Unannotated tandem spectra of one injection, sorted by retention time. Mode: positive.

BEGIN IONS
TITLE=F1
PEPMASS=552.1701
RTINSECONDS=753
251.0852 999
250.0774 907
186.0917 224
252.0861 216
488.1291 214
353.1013 202
486.1304 161
487.1302 132
406.0929 101
405.0908 79
236.0616 75
253.0818 65
341.1255 61
171.1047 50
END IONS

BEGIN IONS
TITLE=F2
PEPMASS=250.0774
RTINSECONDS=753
236.0618 999
250.0774 200
171.1046 59
END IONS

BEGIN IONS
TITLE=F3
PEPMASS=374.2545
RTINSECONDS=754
250.0774 999
251.0783 76
END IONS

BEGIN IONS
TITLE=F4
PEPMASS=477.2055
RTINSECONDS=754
250.0775 999
453.0822 420
251.0798 218
454.0821 189
374.0966 118
389.1196 114
340.1212 62
455.0803 61
390.1199 55
171.0919 52
308.1314 51
375.0956 47
252.0735 42
END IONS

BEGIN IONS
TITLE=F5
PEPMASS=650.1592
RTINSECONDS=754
250.0774 999
351.0804 582
251.0849 489
453.0820 456
454.0824 172
319.0905 149
383.0525 142
186.0917 106
347.0941 105
323.0855 96
419.1668 85
389.1194 77
374.0973 64
320.0976 61
END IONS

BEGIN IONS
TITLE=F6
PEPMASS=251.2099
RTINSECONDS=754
236.0618 999
237.0618 121
171.1045 69
170.0968 45
END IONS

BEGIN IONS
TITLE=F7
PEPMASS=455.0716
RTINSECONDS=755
390.1121 999
391.1107 464
389.1136 353
388.1132 279
373.1012 185
375.0976 180
405.0910 147
341.1277 134
374.1006 134
309.1363 114
406.0928 87
376.0973 82
355.0903 80
308.1312 78
END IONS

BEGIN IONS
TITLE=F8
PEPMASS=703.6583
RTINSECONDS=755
251.0852 999
389.1133 693
453.0817 576
388.1120 437
454.0823 248
250.0773 237
390.1132 162
374.0964 126
236.0617 85
252.0858 80
340.1206 65
455.0803 61
308.1307 57
375.0970 46
END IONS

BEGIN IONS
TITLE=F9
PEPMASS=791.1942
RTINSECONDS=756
388.1121 999
389.1124 326
250.0775 187
453.0818 70
251.0812 53
END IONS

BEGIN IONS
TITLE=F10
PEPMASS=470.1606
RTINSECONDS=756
251.0853 999
421.0862 576
454.0905 389
391.1125 271
376.0876 259
426.0441 244
439.0670 215
250.0774 203
390.1026 182
363.1173 164
389.0958 152
118.0690 134
422.0867 130
252.0863 122
END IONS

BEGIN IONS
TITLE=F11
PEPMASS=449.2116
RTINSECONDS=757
251.0853 999
250.0775 199
252.0860 135
236.0619 68
END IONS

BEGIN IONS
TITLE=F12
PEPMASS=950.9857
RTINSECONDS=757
388.1117 999
389.1119 266
419.1663 169
621.1633 99
557.2015 90
265.0882 41
390.1159 41
END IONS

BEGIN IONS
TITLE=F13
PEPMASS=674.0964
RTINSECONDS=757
250.0774 999
251.0846 464
347.0942 151
419.1664 130
186.0917 124
403.1357 88
420.1682 63
404.1389 60
265.0885 52
529.1454 44
END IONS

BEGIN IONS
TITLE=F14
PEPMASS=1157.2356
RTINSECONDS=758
453.0820 999
454.0822 419
388.1121 363
389.1149 312
251.0853 229
250.0774 193
455.0806 121
390.1143 112
374.0966 101
340.1211 87
END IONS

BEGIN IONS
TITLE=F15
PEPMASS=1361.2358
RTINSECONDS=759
388.1122 999
389.1123 761
390.1115 310
454.0862 81
391.1107 72
453.0782 64
452.0742 40
END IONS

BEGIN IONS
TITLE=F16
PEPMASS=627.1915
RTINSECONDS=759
250.0774 999
251.0778 429
252.0741 175
END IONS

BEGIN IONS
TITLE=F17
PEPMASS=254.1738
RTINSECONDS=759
238.0587 999
239.0578 418
171.1043 73
170.0967 47
END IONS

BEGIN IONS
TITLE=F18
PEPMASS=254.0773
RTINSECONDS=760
238.0582 999
239.0577 302
171.1047 73
170.0962 43
237.0609 43
END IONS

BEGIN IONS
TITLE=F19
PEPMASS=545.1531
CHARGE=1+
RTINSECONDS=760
265.0884 999
236.0381 574
202.0689 270
390.1278 231
250.0801 196
251.0748 196
253.0643 190
433.1463 186
402.1400 175
419.1667 174
266.0876 170
338.1785 163
374.1085 160
346.0768 139
END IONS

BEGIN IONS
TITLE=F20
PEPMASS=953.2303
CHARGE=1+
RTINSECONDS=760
388.1122 999
389.1126 583
419.1665 216
390.1150 174
558.2030 105
557.2025 102
420.1683 100
265.0884 98
375.1157 81
374.1075 74
251.0856 70
404.1424 55
621.1642 51
622.1650 49
END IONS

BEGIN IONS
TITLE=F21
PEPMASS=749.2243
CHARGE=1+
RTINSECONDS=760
265.0884 999
248.0619 194
251.0855 177
250.0779 155
266.0872 152
418.1591 124
309.1390 105
184.0999 82
403.1358 69
419.1646 61
170.0968 47
374.1073 46
373.1007 42
249.0687 40
END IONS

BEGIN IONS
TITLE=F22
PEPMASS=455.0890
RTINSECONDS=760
390.1122 999
391.1110 453
389.1130 347
388.1132 283
375.0980 145
373.1013 110
341.1270 104
405.0910 98
309.1361 93
374.0999 88
455.0843 86
308.1314 62
355.0904 61
376.0968 61
END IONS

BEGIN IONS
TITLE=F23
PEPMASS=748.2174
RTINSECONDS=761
265.0883 999
418.1590 213
251.0855 198
248.0618 144
250.0777 133
403.1355 130
419.1666 90
309.1391 81
482.1206 80
499.1482 68
249.0695 67
464.1111 66
184.1000 56
354.1968 44
END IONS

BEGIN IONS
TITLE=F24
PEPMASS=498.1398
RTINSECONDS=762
419.1667 999
375.1167 197
374.1091 193
404.1429 163
390.1280 162
265.0883 143
418.1590 124
403.1357 124
438.0708 98
160.1124 79
376.1247 73
338.1782 70
373.1011 58
346.0775 43
END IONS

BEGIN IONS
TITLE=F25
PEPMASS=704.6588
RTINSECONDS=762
251.0853 999
389.1134 296
390.1126 277
453.0819 233
454.0831 219
388.1121 212
252.0860 144
250.0774 119
455.0812 95
236.0617 89
374.0961 55
391.1138 53
375.0963 49
END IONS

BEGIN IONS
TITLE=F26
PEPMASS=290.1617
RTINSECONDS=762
290.1611 999
234.0984 29
257.1111 22
116.0534 22
169.0912 21
172.1155 15
272.1147 15
206.1039 10
258.1157 9
101.0425 8
57.0706 8
245.0330 6
140.0922 6
END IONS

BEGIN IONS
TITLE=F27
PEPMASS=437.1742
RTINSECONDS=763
374.0966 999
251.0853 736
252.0857 104
250.0774 102
236.0618 55
END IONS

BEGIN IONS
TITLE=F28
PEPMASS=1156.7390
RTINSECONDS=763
453.0820 999
388.1122 693
389.1141 476
454.0822 349
251.0853 214
250.0775 201
390.1138 138
374.0969 100
455.0808 92
340.1212 86
END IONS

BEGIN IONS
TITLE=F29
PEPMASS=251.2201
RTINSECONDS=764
236.0618 999
237.0620 133
171.1044 65
170.0968 48
END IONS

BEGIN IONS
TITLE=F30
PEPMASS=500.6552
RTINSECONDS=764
251.0853 999
250.0775 204
420.1683 188
419.1661 93
236.0616 76
252.0857 57
376.1175 50
375.1122 47
421.1667 46
END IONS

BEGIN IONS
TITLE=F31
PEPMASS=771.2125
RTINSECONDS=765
251.0854 999
557.1208 340
252.0856 255
250.0773 244
539.1101 212
558.1210 206
325.0533 170
521.1304 129
343.0641 117
540.1106 113
236.0614 74
453.0824 73
559.1201 63
388.1126 58
END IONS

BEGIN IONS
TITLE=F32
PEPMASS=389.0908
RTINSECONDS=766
308.1313 999
END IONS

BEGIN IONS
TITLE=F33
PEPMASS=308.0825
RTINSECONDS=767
294.0675 999
172.0760 691
186.0917 617
171.1045 274
174.0917 255
157.0889 213
170.0967 163
293.1077 152
234.0586 72
280.0998 63
187.0954 61
202.0867 51
263.0850 51
END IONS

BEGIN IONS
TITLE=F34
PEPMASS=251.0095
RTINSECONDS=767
236.0618 999
237.0618 82
171.1045 61
170.0968 43
END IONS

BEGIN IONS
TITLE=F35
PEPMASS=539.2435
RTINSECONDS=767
251.0853 999
250.0772 177
252.0857 161
325.0533 75
236.0613 69
343.0640 49
END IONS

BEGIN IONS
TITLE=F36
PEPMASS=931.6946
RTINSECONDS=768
453.0821 999
454.0822 779
455.0807 396
250.0774 340
389.1183 216
374.0964 175
340.1211 148
390.1190 139
456.0793 118
251.0784 114
375.0963 113
388.1120 78
341.1225 74
391.1183 52
END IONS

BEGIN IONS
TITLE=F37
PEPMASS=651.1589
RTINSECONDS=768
250.0775 999
351.0805 634
251.0847 538
352.0835 212
319.0905 168
252.0867 155
453.0820 150
383.0529 136
320.0961 106
454.0829 104
323.0857 87
419.1667 86
291.0954 82
265.0884 62
END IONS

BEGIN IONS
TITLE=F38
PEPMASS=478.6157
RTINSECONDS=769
250.0775 999
251.0823 630
454.0825 301
455.0814 298
453.0822 229
252.0740 224
456.0804 123
340.1214 107
375.0967 105
390.1194 102
374.0966 98
389.1195 91
171.0919 84
341.1230 67
END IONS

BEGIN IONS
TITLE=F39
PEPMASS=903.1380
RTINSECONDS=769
388.1121 999
440.0741 281
389.1125 174
376.1120 121
250.0775 90
438.0706 90
466.0894 65
441.0742 63
405.0910 61
375.1046 44
END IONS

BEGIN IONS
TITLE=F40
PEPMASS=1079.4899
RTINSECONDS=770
388.1122 999
250.0777 678
389.1133 587
453.0821 575
454.0828 329
419.1660 302
390.1138 257
403.1359 203
251.0800 154
420.1681 126
404.1386 121
265.0890 116
249.0698 114
455.0807 111
END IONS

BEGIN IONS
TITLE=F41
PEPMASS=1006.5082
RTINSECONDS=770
388.1122 999
250.0774 514
389.1127 457
453.0821 272
403.1354 231
419.1663 210
454.0828 163
390.1139 151
251.0827 147
404.1384 113
692.1037 104
420.1661 81
553.0663 78
418.1594 74
END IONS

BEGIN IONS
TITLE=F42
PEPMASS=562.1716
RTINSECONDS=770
251.0852 999
312.0947 409
250.0773 225
252.0857 155
236.0612 97
421.1696 54
420.1697 46
313.0974 45
END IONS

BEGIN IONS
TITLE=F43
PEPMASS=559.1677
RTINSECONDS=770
251.0853 999
309.0909 619
419.1667 188
250.0774 187
252.0862 119
236.0621 94
403.1359 71
237.0699 65
420.1685 56
294.0675 55
310.0944 54
404.1403 50
375.1155 44
421.1678 44
END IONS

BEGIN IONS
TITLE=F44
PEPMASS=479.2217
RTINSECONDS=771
251.0852 999
250.0774 490
252.0748 173
455.0806 141
456.0799 99
454.0827 98
253.0773 72
236.0618 64
457.0802 60
372.0932 50
453.0813 48
212.1647 45
375.0959 41
END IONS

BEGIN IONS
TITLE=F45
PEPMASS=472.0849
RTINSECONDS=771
250.0774 999
390.1039 936
391.1096 484
251.0846 230
343.1207 217
423.1017 207
406.0743 183
392.1161 156
311.1308 150
376.0876 136
393.0135 112
399.0471 82
374.0854 81
86.0608 78
END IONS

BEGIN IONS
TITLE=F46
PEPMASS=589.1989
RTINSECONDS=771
250.0775 999
251.0852 715
428.1022 317
265.0885 168
419.1658 134
420.1658 125
252.0813 122
322.1063 88
236.0375 86
390.1284 74
429.1062 66
253.0625 59
202.0686 56
236.0616 55
END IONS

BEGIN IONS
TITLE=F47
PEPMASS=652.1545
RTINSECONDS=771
250.0775 999
251.0845 507
351.0807 275
352.0833 169
252.0830 112
453.0825 107
319.0908 69
353.0781 66
454.0826 65
320.0956 54
236.0614 52
419.1674 50
383.0527 48
403.1357 47
END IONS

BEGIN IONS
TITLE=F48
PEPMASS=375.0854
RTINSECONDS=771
250.0775 999
251.0780 163
171.0918 40
END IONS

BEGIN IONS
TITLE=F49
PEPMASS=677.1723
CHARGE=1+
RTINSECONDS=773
428.1028 999
250.0774 192
429.1055 110
251.0849 79
372.0401 41
END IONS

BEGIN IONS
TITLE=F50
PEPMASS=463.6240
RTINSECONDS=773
250.0775 999
428.1027 790
251.0849 500
429.1057 142
171.0918 56
430.0994 52
252.0794 43
185.1077 42
END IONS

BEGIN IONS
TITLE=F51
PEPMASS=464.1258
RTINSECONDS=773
250.0775 999
428.1028 828
251.0850 798
429.1055 192
430.0999 102
171.0918 60
236.0615 50
252.0772 50
185.1078 43
END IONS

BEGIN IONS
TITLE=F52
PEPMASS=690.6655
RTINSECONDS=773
428.1027 999
250.0774 684
453.0820 307
429.1056 196
251.0805 177
454.0824 151
430.0998 98
389.1170 93
388.1122 74
374.0962 65
455.0811 58
340.1211 51
END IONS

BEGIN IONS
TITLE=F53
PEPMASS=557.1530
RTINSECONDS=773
419.1667 999
237.0696 337
250.0774 284
375.1159 243
420.1690 233
404.1409 233
374.1091 224
477.1727 167
403.1357 163
438.0706 160
418.1589 146
390.1285 135
325.0536 112
376.1232 107
END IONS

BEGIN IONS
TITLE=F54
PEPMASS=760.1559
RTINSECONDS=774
388.1121 999
389.1127 277
446.1179 138
250.0775 135
453.0817 49
251.0838 49
END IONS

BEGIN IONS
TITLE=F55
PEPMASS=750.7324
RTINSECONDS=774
265.0883 999
250.0776 862
266.0873 811
251.0842 293
419.1626 238
248.0619 204
418.1589 186
267.0852 137
249.0661 111
252.0864 95
309.1390 92
310.1419 85
184.1003 83
420.1649 77
END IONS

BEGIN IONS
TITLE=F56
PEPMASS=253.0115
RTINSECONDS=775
237.0621 999
238.0580 316
236.0619 58
171.1040 57
END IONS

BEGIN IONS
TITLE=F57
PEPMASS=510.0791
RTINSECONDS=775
446.1179 999
447.1193 230
251.0853 103
250.0774 85
340.1212 83
259.0828 48
400.1118 47
END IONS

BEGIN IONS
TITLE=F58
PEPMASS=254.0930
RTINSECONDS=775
238.0586 999
239.0580 274
171.1046 65
END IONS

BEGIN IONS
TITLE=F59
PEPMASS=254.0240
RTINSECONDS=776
238.0583 999
239.0578 226
171.1045 62
END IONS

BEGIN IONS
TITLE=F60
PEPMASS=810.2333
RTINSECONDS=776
236.0380 999
265.0883 925
253.0643 595
202.0689 551
250.0779 480
338.1778 361
433.1465 351
402.1401 346
419.1667 299
312.0944 280
390.1277 259
266.0874 254
482.1217 240
388.1122 234
END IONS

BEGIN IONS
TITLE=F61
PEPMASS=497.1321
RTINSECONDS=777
403.1356 999
338.1783 455
388.1133 209
452.0742 189
252.0806 172
454.0895 94
418.1586 72
372.0935 69
250.0773 65
262.0775 64
497.1324 56
373.1001 55
337.1702 51
389.1248 49
END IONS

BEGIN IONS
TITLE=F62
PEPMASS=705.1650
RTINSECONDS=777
251.0853 999
389.1128 365
252.0861 312
390.1124 301
388.1120 215
454.0833 158
391.1119 139
453.0821 131
455.0813 119
236.0615 100
250.0774 97
374.0961 43
END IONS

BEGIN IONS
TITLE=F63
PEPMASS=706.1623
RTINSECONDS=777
251.0853 999
252.0858 499
389.1130 244
390.1124 239
253.0820 177
391.1120 160
236.0618 112
388.1119 109
455.0817 108
454.0826 89
250.0774 73
456.0809 66
453.0821 57
237.0623 56
END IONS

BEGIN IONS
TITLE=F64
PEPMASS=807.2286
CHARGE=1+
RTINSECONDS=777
236.0380 999
265.0883 885
202.0689 463
253.0645 413
250.0784 324
433.1463 288
338.1780 271
309.0907 247
402.1402 234
390.1283 193
357.0817 174
249.0699 172
169.0889 166
419.1673 156
END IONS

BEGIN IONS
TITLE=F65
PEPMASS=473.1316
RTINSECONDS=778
251.0848 999
250.0774 959
390.1040 695
391.1065 687
428.1026 356
343.1205 298
392.1117 217
406.0749 211
423.1015 191
424.1032 159
344.1243 121
86.0607 102
252.0856 102
407.0758 94
END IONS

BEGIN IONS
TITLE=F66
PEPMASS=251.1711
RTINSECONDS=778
236.0618 999
237.0622 141
171.1045 67
170.0968 49
END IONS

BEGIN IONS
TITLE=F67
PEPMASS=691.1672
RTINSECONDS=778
428.1026 999
250.0774 633
429.1055 275
453.0818 238
251.0788 182
454.0822 176
430.0997 170
389.1175 74
455.0809 66
374.0960 53
340.1212 44
388.1123 42
390.1187 42
END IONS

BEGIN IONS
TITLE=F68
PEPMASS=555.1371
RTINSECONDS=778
237.0697 999
351.1737 288
403.1358 188
251.0853 169
250.0774 118
322.1470 117
238.0701 96
307.0753 91
252.0862 80
491.1357 76
289.0643 75
415.1354 64
338.1786 62
352.1784 56
END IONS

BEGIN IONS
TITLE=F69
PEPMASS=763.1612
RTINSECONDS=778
388.1120 999
389.1125 404
309.0908 234
449.1213 146
390.1116 145
251.0853 121
250.0774 92
310.0941 48
453.0812 47
391.1112 44
END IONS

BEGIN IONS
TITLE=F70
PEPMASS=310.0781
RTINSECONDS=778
294.0674 999
157.0890 622
172.0760 583
170.0967 358
295.0704 286
171.1045 259
186.0916 182
174.0917 129
158.0925 90
173.0794 84
296.0663 69
234.0585 63
263.0854 53
172.1072 49
END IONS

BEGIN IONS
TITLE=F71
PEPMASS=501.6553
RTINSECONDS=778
251.0853 999
252.0857 165
236.0618 115
250.0772 43
END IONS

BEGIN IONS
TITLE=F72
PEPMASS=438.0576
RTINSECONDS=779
374.0966 999
251.0853 453
375.0980 329
252.0862 119
250.0774 99
236.0618 53
326.1060 51
360.0814 50
390.1045 45
END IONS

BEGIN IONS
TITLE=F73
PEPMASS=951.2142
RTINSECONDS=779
388.1118 999
389.1121 329
419.1665 181
621.1635 116
557.2015 110
390.1163 54
265.0882 47
END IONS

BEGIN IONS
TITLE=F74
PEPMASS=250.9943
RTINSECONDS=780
236.0618 999
237.0618 103
171.1045 65
170.0968 45
END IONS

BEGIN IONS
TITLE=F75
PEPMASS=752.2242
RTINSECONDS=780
250.0776 999
251.0789 379
265.0883 330
266.0874 297
267.0854 191
419.1650 160
252.0737 120
249.0685 78
420.1641 71
248.0620 63
418.1589 61
268.0836 47
388.1124 42
309.1388 41
END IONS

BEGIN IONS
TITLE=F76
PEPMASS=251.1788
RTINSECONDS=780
236.0618 999
237.0616 129
171.1045 64
170.0967 42
END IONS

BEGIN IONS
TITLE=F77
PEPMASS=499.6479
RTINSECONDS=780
419.1668 999
251.0853 485
420.1684 339
375.1155 230
374.1087 218
404.1427 173
250.0781 158
390.1280 139
418.1591 133
376.1224 111
265.0882 111
438.0704 101
160.1125 81
294.1277 58
END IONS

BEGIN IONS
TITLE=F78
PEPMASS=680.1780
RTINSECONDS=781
430.1000 999
428.1027 669
429.1056 634
250.0774 378
431.1020 246
251.0826 147
252.0744 41
END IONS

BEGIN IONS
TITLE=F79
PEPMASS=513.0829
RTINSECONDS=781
449.1213 999
450.1229 204
448.1191 116
340.1212 98
251.0852 77
402.1124 46
END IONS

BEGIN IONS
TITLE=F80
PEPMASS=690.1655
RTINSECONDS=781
428.1026 999
250.0773 820
453.0819 361
251.0806 196
429.1056 163
454.0822 160
389.1166 116
388.1120 94
374.0963 84
430.1000 63
340.1210 62
455.0807 56
375.0965 49
390.1176 45
END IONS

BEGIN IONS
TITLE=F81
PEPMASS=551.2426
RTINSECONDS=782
251.0853 999
250.0774 235
252.0858 160
505.1431 65
236.0614 59
END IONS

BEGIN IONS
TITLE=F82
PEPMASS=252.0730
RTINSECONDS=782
236.0618 999
237.0619 262
171.1046 77
170.0968 49
END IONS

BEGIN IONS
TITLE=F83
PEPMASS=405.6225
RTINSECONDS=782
250.0775 999
186.0918 342
390.1175 335
251.0810 334
298.1101 205
311.0867 174
297.1040 166
269.0838 117
171.1045 88
252.0748 80
391.1176 76
308.0835 75
361.0996 63
313.1336 60
END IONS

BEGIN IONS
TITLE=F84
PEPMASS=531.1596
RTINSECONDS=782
250.0774 999
251.0784 269
186.0917 245
311.0867 206
252.0736 86
171.1046 58
308.0828 54
187.0952 41
END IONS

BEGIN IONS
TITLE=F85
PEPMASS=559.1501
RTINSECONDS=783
251.0854 999
309.0911 581
419.1667 301
237.0697 173
403.1361 121
252.0857 119
236.0621 106
250.0773 89
420.1677 87
404.1418 82
238.0699 78
375.1152 67
418.1588 65
421.1691 64
END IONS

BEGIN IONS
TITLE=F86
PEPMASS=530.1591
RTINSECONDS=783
250.0775 999
251.0786 217
186.0917 187
308.0831 170
171.1047 93
311.0869 89
252.0736 46
END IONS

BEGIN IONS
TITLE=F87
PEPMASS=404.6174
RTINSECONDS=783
250.0774 999
389.1165 627
186.0917 322
251.0788 183
390.1169 177
308.0832 172
355.1446 107
360.0978 86
171.1046 85
298.1103 74
361.1011 74
297.1043 71
373.1016 62
269.0837 61
END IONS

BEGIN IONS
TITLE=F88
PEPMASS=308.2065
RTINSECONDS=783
294.0674 999
172.0760 391
171.1045 381
157.0890 363
186.0918 310
170.0968 310
174.0916 122
234.0589 58
263.0846 53
END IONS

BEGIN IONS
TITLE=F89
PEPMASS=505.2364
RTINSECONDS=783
253.0824 999
251.0854 978
252.0858 885
254.0820 613
255.0829 176
250.0777 153
238.0584 111
236.0616 106
237.0628 88
453.0822 72
239.0580 70
186.0917 50
END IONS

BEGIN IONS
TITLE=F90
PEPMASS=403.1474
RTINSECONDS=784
388.1122 999
389.1164 367
250.0774 274
359.0976 189
186.0918 79
308.0836 62
355.1447 59
360.0990 53
END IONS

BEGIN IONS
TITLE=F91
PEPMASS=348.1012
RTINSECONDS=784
348.0994 999
333.0785 315
174.0917 271
172.0760 265
186.0918 245
170.0967 166
234.0585 75
157.0890 73
171.1045 66
202.0867 55
187.0952 41
146.0968 35
283.1238 35
334.0819 32
END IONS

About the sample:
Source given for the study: environmental samples
Study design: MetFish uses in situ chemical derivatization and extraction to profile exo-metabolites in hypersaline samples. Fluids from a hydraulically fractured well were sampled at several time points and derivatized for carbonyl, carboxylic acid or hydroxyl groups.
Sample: material: fracking fluid; method: amino acid targeted analysis
Dataset: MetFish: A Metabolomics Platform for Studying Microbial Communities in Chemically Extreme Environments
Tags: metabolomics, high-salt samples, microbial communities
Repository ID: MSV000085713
